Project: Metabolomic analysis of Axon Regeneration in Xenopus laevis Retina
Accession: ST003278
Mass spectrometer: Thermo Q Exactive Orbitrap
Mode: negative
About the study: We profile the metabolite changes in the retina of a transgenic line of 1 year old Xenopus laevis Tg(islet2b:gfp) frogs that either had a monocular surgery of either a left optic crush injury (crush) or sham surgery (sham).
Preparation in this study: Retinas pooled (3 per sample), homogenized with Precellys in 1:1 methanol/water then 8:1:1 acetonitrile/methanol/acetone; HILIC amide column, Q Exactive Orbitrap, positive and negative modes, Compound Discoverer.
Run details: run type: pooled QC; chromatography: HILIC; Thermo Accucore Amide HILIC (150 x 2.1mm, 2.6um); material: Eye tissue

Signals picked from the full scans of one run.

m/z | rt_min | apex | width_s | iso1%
159.8442 | 7.61 | 1.1e3 | 12 | -
265.9504 | 7.61 | 1.1e3 | 19 | -
222.9152 | 7.61 | 1.0e3 | 17 | -
168.8353 | 7.61 | 9.5e2 | 23 | -
366.8747 | 7.61 | 8.8e2 | 19 | -
520.9100 | 7.61 | 8.4e2 | 15 | -
142.8956 | 7.61 | 8.4e2 | 14 | -
156.9243 | 7.61 | 8.4e2 | 8 | -
442.8939 | 7.61 | 8.3e2 | 18 | -
300.9319 | 7.61 | 7.6e2 | 12 | -
312.9730 | 7.61 | 6.6e2 | 24 | -
236.0957 | 7.61 | 6.6e2 | 28 | -
193.9261 | 7.61 | 6.5e2 | 16 | -
134.8638 | 7.66 | 1.3e4 | 12 | -
155.8731 | 7.66 | 2.1e3 | 26 | -
170.8323 | 7.66 | 1.3e3 | 8 | -
152.8827 | 7.66 | 1.3e3 | 23 | -
232.9441 | 7.66 | 1.2e3 | 9 | -
121.9429 | 7.66 | 1.1e3 | 22 | -
142.9951 | 7.66 | 9.9e2 | 12 | -
148.0063 | 7.66 | 9.7e2 | 18 | -
286.8616 | 7.66 | 9.7e2 | 12 | -
140.9117 | 7.66 | 9.3e2 | 25 | -
167.9308 | 7.66 | 8.8e2 | 31 | -
244.0955 | 7.66 | 8.5e2 | 25 | -
142.9088 | 7.66 | 7.8e2 | 12 | -
172.0871 | 7.69 | 4.5e4 | 12 | 10
160.8411 | 7.69 | 4.0e4 | 11 | -
132.8667 | 7.69 | 2.8e4 | 25 | -
105.0181 | 7.69 | 3.3e3 | 8 | -
119.9458 | 7.69 | 2.6e3 | 23 | -
240.9284 | 7.69 | 2.5e3 | 11 | -
158.8457 | 7.69 | 2.3e3 | 12 | -
150.8856 | 7.69 | 1.2e3 | 12 | -
188.9710 | 7.69 | 9.7e2 | 18 | -
222.0799 | 7.69 | 7.7e2 | 14 | -
320.9346 | 7.69 | 6.3e2 | 19 | -
87.7109 | 7.84 | 9.2e2 | 28 | -
132.8667 | 7.89 | 2.0e4 | 8 | -
134.8637 | 7.89 | 1.3e4 | 8 | -
238.9314 | 7.89 | 5.9e3 | 11 | -
137.0080 | 7.89 | 4.1e3 | 6 | -
208.9340 | 7.89 | 3.3e3 | 8 | -
228.9025 | 7.89 | 2.5e3 | 13 | -
230.8996 | 7.89 | 2.2e3 | 6 | -
119.9458 | 7.89 | 1.8e3 | 13 | -
154.9272 | 7.89 | 1.5e3 | 8 | -
220.8707 | 7.89 | 6.6e2 | 11 | -
102.9555 | 7.94 | 9.5e3 | 8 | -
82.9706 | 7.94 | 9.3e3 | 9 | -
92.9267 | 7.94 | 2.7e3 | 8 | -
162.9115 | 7.94 | 1.5e3 | 23 | -
180.9722 | 7.97 | 3.6e4 | 9 | 3
172.0871 | 7.97 | 3.3e4 | 17 | -
190.9277 | 7.97 | 2.9e4 | 5 | -
248.9603 | 7.97 | 1.7e4 | 11 | -
134.8649 | 7.97 | 1.6e4 | 5 | -
180.8988 | 7.97 | 1.3e4 | 6 | -
158.8457 | 7.97 | 9.0e3 | 6 | -
170.9434 | 7.97 | 8.2e3 | 11 | -
128.9584 | 7.97 | 8.0e3 | 6 | -
316.9477 | 7.97 | 8.0e3 | 11 | -
248.8869 | 7.97 | 5.5e3 | 6 | -
166.8323 | 7.97 | 5.1e3 | 11 | -
187.8602 | 7.97 | 3.6e3 | 8 | -
164.9466 | 7.97 | 3.3e3 | 13 | -
384.9353 | 7.97 | 3.2e3 | 11 | -
192.9282 | 7.97 | 2.9e3 | 8 | -
196.9463 | 7.97 | 2.8e3 | 6 | -
104.9526 | 7.97 | 2.8e3 | 9 | -
257.9188 | 7.97 | 2.6e3 | 6 | -
172.9404 | 7.97 | 2.6e3 | 9 | -
154.9177 | 7.97 | 2.5e3 | 13 | -
240.9284 | 7.97 | 2.3e3 | 13 | -
194.9880 | 7.97 | 2.3e3 | 42 | -
158.9776 | 7.97 | 2.1e3 | 9 | -
264.9345 | 7.97 | 2.1e3 | 11 | -
169.8730 | 7.97 | 2.0e3 | 11 | -
124.0062 | 7.97 | 1.9e3 | 5 | -
452.9229 | 7.97 | 1.8e3 | 14 | -
194.9236 | 7.97 | 1.6e3 | 9 | -
235.9258 | 7.97 | 1.6e3 | 8 | -
330.9636 | 7.97 | 1.6e3 | 11 | -
197.8073 | 7.97 | 1.5e3 | 11 | -
332.9219 | 7.97 | 1.4e3 | 14 | -
171.8702 | 7.97 | 1.2e3 | 36 | -
118.9296 | 7.97 | 1.2e3 | 14 | -
249.9417 | 7.97 | 1.2e3 | 11 | -
160.8379 | 7.97 | 1.1e3 | 14 | -
260.9162 | 7.97 | 1.1e3 | 20 | -
164.9263 | 7.97 | 1.0e3 | 16 | -
135.9699 | 7.97 | 9.7e2 | 13 | -
325.9064 | 7.97 | 9.0e2 | 14 | -
306.8458 | 7.97 | 8.0e2 | 11 | -
130.9564 | 7.97 | 7.2e2 | 22 | -
156.9148 | 7.97 | 6.6e2 | 11 | -
520.9102 | 7.97 | 6.5e2 | 38 | -
87.7137 | 8.02 | 6.7e2 | 19 | -
160.8411 | 8.05 | 9.8e4 | 6 | -
190.9277 | 8.05 | 2.3e4 | 8 | -
238.8580 | 8.05 | 8.7e2 | 13 | -
87.7164 | 8.05 | 8.7e2 | 28 | -
80.9735 | 8.07 | 2.6e4 | 19 | -
102.9555 | 8.07 | 8.2e3 | 9 | -
93.0066 | 8.07 | 3.2e3 | 11 | -
96.9588 | 8.07 | 2.8e3 | 17 | -
107.9926 | 8.07 | 2.2e3 | 20 | -
89.0231 | 8.07 | 1.5e3 | 19 | -
94.9237 | 8.07 | 1.4e3 | 11 | -
105.0181 | 8.15 | 1.0e4 | 6 | -
92.0057 | 8.15 | 5.7e3 | 11 | -
91.0040 | 8.15 | 1.6e3 | 13 | -
160.8411 | 8.18 | 7.8e4 | 5 | -
138.9058 | 8.18 | 7.8e2 | 14 | -
174.8641 | 8.23 | 2.5e3 | 9 | -
272.9316 | 8.23 | 2.3e3 | 16 | -
188.9324 | 8.23 | 2.3e3 | 11 | -
194.9146 | 8.23 | 2.2e3 | 11 | -
186.8828 | 8.23 | 1.8e3 | 13 | -
203.9466 | 8.23 | 1.5e3 | 19 | -
178.9035 | 8.23 | 1.2e3 | 17 | -
160.9533 | 8.23 | 1.1e3 | 17 | -
124.0062 | 8.23 | 1.1e3 | 11 | -
170.8716 | 8.23 | 9.8e2 | 13 | -
398.9510 | 8.23 | 9.5e2 | 22 | -
231.9313 | 8.23 | 9.2e2 | 9 | -
87.7094 | 8.23 | 9.0e2 | 17 | -
336.8588 | 8.23 | 8.4e2 | 13 | -
326.8299 | 8.23 | 7.5e2 | 8 | -
164.8352 | 8.26 | 3.9e4 | 8 | -
132.8667 | 8.26 | 3.5e4 | 13 | -
190.9277 | 8.26 | 3.4e4 | 11 | -
170.8699 | 8.26 | 2.5e4 | 13 | -
134.8638 | 8.26 | 2.2e4 | 13 | -
172.8670 | 8.26 | 1.7e4 | 11 | -
136.8620 | 8.26 | 1.1e4 | 8 | -
258.9158 | 8.26 | 1.1e4 | 11 | -
158.8457 | 8.26 | 9.0e3 | 6 | -
204.9435 | 8.26 | 8.7e3 | 11 | -
189.9308 | 8.26 | 7.2e3 | 11 | -
146.9376 | 8.26 | 7.1e3 | 14 | -
174.9552 | 8.26 | 6.3e3 | 13 | -
137.0080 | 8.26 | 4.3e3 | 11 | -
182.8959 | 8.26 | 4.3e3 | 11 | -
326.9033 | 8.26 | 4.3e3 | 14 | -
127.0001 | 8.26 | 4.0e3 | 13 | -
126.8798 | 8.26 | 4.0e3 | 14 | -
136.9087 | 8.26 | 3.4e3 | 9 | -
184.8857 | 8.26 | 2.8e3 | 11 | -
128.8769 | 8.26 | 2.8e3 | 17 | -
179.9019 | 8.26 | 2.4e3 | 11 | -
316.8743 | 8.26 | 1.7e3 | 9 | -
189.8573 | 8.26 | 1.7e3 | 30 | -
205.8391 | 8.26 | 1.6e3 | 25 | -
226.9656 | 8.26 | 6.7e2 | 20 | -
166.8322 | 8.28 | 4.5e3 | 14 | -
136.8608 | 8.28 | 3.3e3 | 13 | -
119.0338 | 8.28 | 2.6e3 | 13 | -
250.8839 | 8.28 | 1.7e3 | 22 | -
340.9189 | 8.28 | 1.5e3 | 16 | -
206.9439 | 8.28 | 1.2e3 | 36 | -
249.9638 | 8.28 | 1.2e3 | 13 | -
197.8891 | 8.28 | 9.2e2 | 24 | -
87.7122 | 8.28 | 8.9e2 | 27 | -
400.9092 | 8.28 | 7.8e2 | 17 | -
789.4009 | 8.28 | 7.5e2 | 11 | -
207.9180 | 8.28 | 6.3e2 | 30 | -
132.8666 | 8.31 | 8.1e3 | 13 | -
87.7149 | 8.36 | 8.2e2 | 53 | -
80.9735 | 8.39 | 1.9e4 | 13 | -
105.0180 | 8.39 | 7.9e3 | 6 | -
104.9526 | 8.39 | 2.7e3 | 8 | -
160.8411 | 8.41 | 8.5e4 | 6 | -
113.9877 | 8.41 | 2.5e3 | 13 | -
136.9087 | 8.41 | 1.4e3 | 8 | -
190.9277 | 8.44 | 1.8e4 | 6 | -
258.9158 | 8.44 | 5.9e3 | 11 | -
174.9552 | 8.44 | 4.9e3 | 8 | -
248.8868 | 8.44 | 3.5e3 | 9 | -
205.8391 | 8.44 | 1.8e3 | 9 | -
207.8362 | 8.44 | 1.7e3 | 20 | -
260.9162 | 8.44 | 9.2e2 | 6 | -
247.8900 | 8.44 | 9.2e2 | 6 | -
181.8991 | 8.44 | 8.2e2 | 6 | -
162.8381 | 8.47 | 9.1e4 | 6 | -
80.9735 | 8.47 | 3.4e4 | 11 | -
164.8352 | 8.47 | 3.0e4 | 6 | -
172.0871 | 8.47 | 2.9e4 | 9 | 11
208.0641 | 8.47 | 1.5e4 | 11 | 10
82.9706 | 8.47 | 1.3e4 | 6 | -
170.8699 | 8.47 | 1.2e4 | 9 | -
102.9555 | 8.47 | 1.1e4 | 6 | -
105.0181 | 8.47 | 1.1e4 | 6 | -
172.8670 | 8.47 | 8.1e3 | 9 | -
180.8988 | 8.47 | 7.4e3 | 9 | -
92.0057 | 8.47 | 7.3e3 | 6 | -
158.8457 | 8.47 | 6.1e3 | 9 | -
170.9433 | 8.47 | 5.9e3 | 9 | -
128.9584 | 8.47 | 5.6e3 | 11 | -
204.9435 | 8.47 | 4.9e3 | 11 | -
